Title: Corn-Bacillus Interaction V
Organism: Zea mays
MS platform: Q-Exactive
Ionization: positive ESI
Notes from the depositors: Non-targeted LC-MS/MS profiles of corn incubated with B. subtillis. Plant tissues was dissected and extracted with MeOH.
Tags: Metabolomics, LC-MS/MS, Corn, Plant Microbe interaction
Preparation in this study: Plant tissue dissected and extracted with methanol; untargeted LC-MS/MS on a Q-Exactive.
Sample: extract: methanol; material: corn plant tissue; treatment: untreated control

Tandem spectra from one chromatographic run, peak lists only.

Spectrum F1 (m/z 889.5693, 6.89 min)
ProductMz = 889.5645 821.6557 621.4336 613.2662 612.2839 611.2821 610.2778 594.2867 593.2815 581.2462 552.2757 551.2476 540.2556 539.2498 537.2239 477.2385 447.3555 251.0933 153.2024 117.0915 109.1023 81.0708
Intensity = 690 52 43 71 457 999 409 73 77 50 236 903 200 90 56 49 44 51 44 55 48 45

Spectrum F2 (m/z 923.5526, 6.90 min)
ProductMz = 646.2556 645.2518 629.2252 628.2495 627.2440 585.2348 570.2189 569.2153 556.1954 541.2385 524.2335 523.2321 497.2632 479.2012 478.1968 418.1743 391.1855 390.1812 380.1703 362.1603 334.1664 253.1335
Intensity = 294 621 479 211 574 176 471 999 608 180 147 295 175 273 823 200 237 678 501 292 147 442

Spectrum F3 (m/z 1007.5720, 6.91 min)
ProductMz = 977.5819 941.6114 940.5995 939.6021 699.2753 698.2616 697.2626 684.3768 683.3729 659.3694 630.2277 629.2370 565.2142 557.2098 556.2089 406.1862 405.1414 404.1770 388.1845 318.1601 308.1440 85.0290
Intensity = 199 66 721 999 142 66 158 71 208 62 71 179 59 131 189 448 57 175 136 384 314 58

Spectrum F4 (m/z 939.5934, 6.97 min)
ProductMz = 939.6006 684.3632 683.3610 662.2582 661.2566 660.3647 659.3619 631.2247 630.2273 629.2250 569.2030 558.1962 557.1978 556.1955 521.3082 497.3054 497.1812 405.1369 347.0953 97.0273 91.0379 85.0275
Intensity = 999 107 252 57 112 51 155 88 239 421 46 88 283 526 86 57 82 101 55 78 59 68
